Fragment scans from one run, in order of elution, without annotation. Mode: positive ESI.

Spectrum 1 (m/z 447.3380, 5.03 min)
# MZ I
72.9996 2
95.0445 3
97.0214 2
107.0422 2
109.0604 3
123.0440 4
124.0499 4
135.0815 2
137.0619 4
148.9888 4
165.0624 3
167.0225 3
191.1117 2
225.0159 2
297.2228 3
321.1883 8
445.3319 5
447.3389 100

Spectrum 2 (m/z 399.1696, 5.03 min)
# MZ I
103.0144 2
109.0630 3
123.0433 7
124.0502 2
130.0284 9
131.0122 12
137.0604 3
142.9048 29
147.0349 4
147.0833 2
148.0422 80
149.0474 5
160.0450 4
190.1011 3
273.2002 2
319.2087 11
320.2087 3
399.1687 100

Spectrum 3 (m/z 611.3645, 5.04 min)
# MZ I
95.0431 5
97.0235 7
123.0453 8
123.0811 7
237.0826 5
261.1037 5
311.0718 5
355.0573 7
387.0984 8
443.1725 17
444.1697 14
499.2341 100
499.2967 5
500.2371 32
501.2404 10
555.2996 18
556.3058 6
609.3439 26

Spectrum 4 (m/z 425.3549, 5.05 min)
# MZ I
71.0372 16
81.0241 31
85.0563 22
109.0253 39
110.0272 2
127.0387 38
128.0413 3
155.0384 100
156.0416 8
173.0510 4

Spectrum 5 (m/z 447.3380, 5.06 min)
# MZ I
97.0226 2
111.0076 1
123.0422 2
137.0627 1
145.0691 1
148.9915 10
149.0626 1
161.1023 1
191.1131 2
223.0465 1
237.0874 2
291.1796 1
321.1864 5
322.1938 2
359.0139 2
445.3015 3
445.3467 2
447.3378 100

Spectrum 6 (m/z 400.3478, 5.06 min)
# MZ I
93.0267 4
101.0181 3
103.0130 3
107.0439 8
109.0618 7
115.0362 5
123.0021 3
123.0442 9
124.0477 8
133.0634 3
135.0793 3
137.0223 3
137.0633 3
142.9035 17
147.0864 3
148.0438 17
398.3110 4
400.3490 100

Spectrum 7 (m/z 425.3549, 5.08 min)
# MZ I
71.0371 10
81.0242 30
82.0279 2
85.0567 21
109.0248 41
110.0285 3
127.0387 39
128.0424 2
155.0385 100
156.0414 10
173.0513 3

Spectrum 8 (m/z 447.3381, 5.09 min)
# MZ I
97.0209 2
121.0646 2
123.0410 1
124.0509 3
144.9000 1
148.9902 53
149.9915 4
167.0048 3
321.1868 6
322.1904 1
444.1996 3
445.1939 6
445.3083 2
445.3493 2
447.3384 100

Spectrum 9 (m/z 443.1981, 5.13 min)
# MZ I
85.0201 1
109.0593 1
121.0606 1
123.0037 1
123.0427 2
123.0803 1
124.0502 1
127.0377 1
137.0599 1
142.9049 19
155.0335 1
160.9178 2
164.0531 1
165.0188 1
183.9402 1
209.0556 1
363.2363 7
443.1982 100

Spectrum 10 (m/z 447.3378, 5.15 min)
# MZ I
95.0437 1
109.0610 2
123.0413 3
124.0468 2
139.0392 1
142.9052 2
148.9906 2
151.0809 1
187.0839 1
201.1382 1
228.2476 2
321.1875 5
322.1941 2
444.2002 7
445.1972 11
445.2744 1
445.3179 2
447.3381 100

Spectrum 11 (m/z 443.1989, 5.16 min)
# MZ I
109.0270 1
121.0258 1
121.0634 1
122.0583 1
123.0013 1
123.0432 1
124.0480 3
137.0235 1
137.0604 1
142.9043 16
144.9012 1
155.0374 1
163.0831 1
329.1461 1
339.2315 1
363.2374 5
364.2336 1
443.1974 100

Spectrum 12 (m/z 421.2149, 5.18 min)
# MZ I
81.0241 9
85.0561 2
109.0249 12
127.0389 5
155.0387 17
341.2532 100
342.2572 20
343.2637 2

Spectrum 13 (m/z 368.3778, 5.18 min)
# MZ I
74.0485 2
123.0051 1
123.0425 5
124.0497 3
130.1238 9
131.1255 3
172.1394 2
173.0660 1
200.1756 8
200.2132 1
228.2483 2
237.0870 2
242.2278 1
256.2429 4
312.3112 15
313.3163 4
366.3658 2
368.3792 100

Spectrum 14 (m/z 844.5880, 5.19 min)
# MZ I
99.0388 6
117.0529 7
175.1023 6
186.0971 4
244.1473 4
341.2536 6
385.2820 4
389.2422 6
443.1981 13
444.1989 4
447.2839 7
505.3475 5
563.3770 11
621.4147 6
679.4604 7
737.5115 7
795.5514 4
844.5870 100

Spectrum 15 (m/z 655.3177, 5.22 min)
# MZ I
83.0037 12
173.1259 10
180.9981 21
227.0264 12
231.0560 10
257.0360 6
283.0919 30
313.1042 53
314.1083 12
369.1715 65
370.1758 16
487.1205 13
543.1870 92
544.1935 29
599.2530 100
600.2553 35
601.2564 6
655.3175 68

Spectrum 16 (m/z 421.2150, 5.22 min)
# MZ I
71.0369 3
81.0241 34
85.0564 6
95.0418 3
97.0247 3
107.0468 4
109.0252 24
109.0573 2
124.0501 4
127.0395 33
155.0381 52
221.0948 3
251.0271 3
341.2538 100
342.2564 18
365.1836 2
419.2321 3
419.2619 3

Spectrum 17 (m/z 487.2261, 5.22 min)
# MZ I
109.0281 1
123.0422 1
124.0493 1
142.9041 9
144.9003 1
151.0763 1
193.0944 1
195.1092 1
319.2038 1
363.2392 1
367.2702 7
368.2783 1
383.2701 1
407.2666 4
408.2627 1
447.3378 17
448.3400 4
487.2258 100

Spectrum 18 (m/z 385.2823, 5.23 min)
# MZ I
81.0243 4
97.0242 4
98.9431 10
102.0861 4
109.0592 4
121.0266 8
123.0435 10
137.0591 6
155.0746 4
165.0600 5
169.0563 4
184.0806 5
185.1025 6
195.0736 6
255.1010 7
327.0758 4
383.3209 4
385.2822 100

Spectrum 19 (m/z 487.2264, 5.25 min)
# MZ I
89.0141 1
121.0633 1
123.0419 1
123.0822 1
124.0508 1
125.0209 1
133.0501 1
142.9054 9
160.9203 1
367.2693 5
368.2752 2
383.2625 1
407.2632 4
408.2704 1
447.3365 12
448.3409 3
449.3495 1
487.2263 100

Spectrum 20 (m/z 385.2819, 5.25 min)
# MZ I
80.0029 5
98.9426 12
123.0068 7
123.0457 6
127.0388 6
149.0986 4
151.0785 5
163.0856 5
174.9628 5
179.0739 6
181.0557 11
221.0656 5
253.0894 5
255.0944 6
383.2680 4
383.3224 6
383.3948 6
385.2839 100

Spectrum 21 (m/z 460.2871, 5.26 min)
# MZ I
89.0156 40
99.0743 5
107.0293 5
123.0032 5
123.0792 7
127.1101 7
133.0510 43
137.0218 6
151.0626 8
177.0789 5
193.0552 6
195.0948 42
311.1340 6
363.2972 26
364.3032 16
385.2834 100
457.3444 17
458.3482 8

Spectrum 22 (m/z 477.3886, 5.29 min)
# MZ I
99.0019 6
123.0438 7
139.0776 5
147.0838 5
165.0603 5
225.0888 47
226.0945 8
251.0262 99
252.0310 14
255.1016 6
269.0365 6
307.0934 100
308.0978 19
363.1625 82
364.1624 19
419.2339 8
474.3447 28
475.3240 7

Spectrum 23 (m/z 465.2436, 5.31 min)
# MZ I
385.2823 100
386.2858 28
387.2889 3

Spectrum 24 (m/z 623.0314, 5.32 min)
# MZ I
289.9263 5
331.9397 8
351.9454 8
373.9556 5
393.9606 16
413.9686 12
415.9649 14
429.3111 16
455.9799 12
457.9759 6
475.9864 19
477.9828 35
478.9821 5
540.0034 94
541.0078 10
558.0126 34
620.3108 8
623.0327 100

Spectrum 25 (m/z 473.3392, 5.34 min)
# MZ I
113.0196 1
123.0417 1
124.0444 1
153.0209 1
173.0425 1
197.0546 1
209.0565 1
251.0261 10
307.0929 10
308.0995 1
363.1614 7
364.1674 1
367.1942 1
387.1746 1
470.3093 1
471.3329 1
471.3654 1
473.3388 100

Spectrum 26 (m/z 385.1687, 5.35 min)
# MZ I
80.0009 3
81.0245 5
98.9405 3
109.0263 5
116.0297 2
123.0433 5
123.0808 3
124.0471 4
139.0434 4
179.0392 3
183.0344 6
186.1596 3
195.0720 3
237.0883 4
382.4486 3
383.2683 3
383.3949 6
385.1692 100

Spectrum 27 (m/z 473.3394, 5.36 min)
# MZ I
123.0418 1
137.0610 1
225.0911 1
251.0262 10
252.0298 1
307.0932 9
308.0977 1
348.1245 1
363.1615 7
364.1644 1
385.1684 1
419.2326 1
471.3524 1
473.3390 100

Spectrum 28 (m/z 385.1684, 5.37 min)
# MZ I
98.9433 6
108.0414 2
121.0636 3
123.0425 2
169.0527 2
174.9584 2
183.0341 2
185.1069 2
197.0490 3
228.9696 3
237.0843 1
255.0993 3
382.3984 2
383.1824 2
383.2204 2
383.2689 6
383.3949 4
385.1675 100

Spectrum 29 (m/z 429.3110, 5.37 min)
# MZ I
95.0416 1
121.0247 1
121.0625 1
123.0031 1
123.0421 2
124.0494 2
147.0796 1
151.0367 1
155.0367 2
241.1667 1
255.0989 1
385.1681 9
386.1718 10
387.1668 4
427.2046 1
427.2949 3
429.3112 100

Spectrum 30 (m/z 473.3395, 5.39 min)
# MZ I
123.0062 1
147.0810 1
169.0564 1
179.0800 1
225.0891 13
239.0999 1
251.0270 15
252.0313 2
258.1316 1
307.0948 16
308.0953 2
325.1030 1
363.1622 12
364.1676 3
419.2310 1
471.3208 3
471.3634 1
473.3395 100

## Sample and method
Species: Pseudo-nitzschia multistriata
Instrument: impact HD
Preparation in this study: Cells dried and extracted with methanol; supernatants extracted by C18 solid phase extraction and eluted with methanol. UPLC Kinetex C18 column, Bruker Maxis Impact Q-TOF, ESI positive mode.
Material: culture supernatant (exometabolome)
Extract: methanol; C18 solid phase extraction
Title: Pseudo-nitzschia multistriata
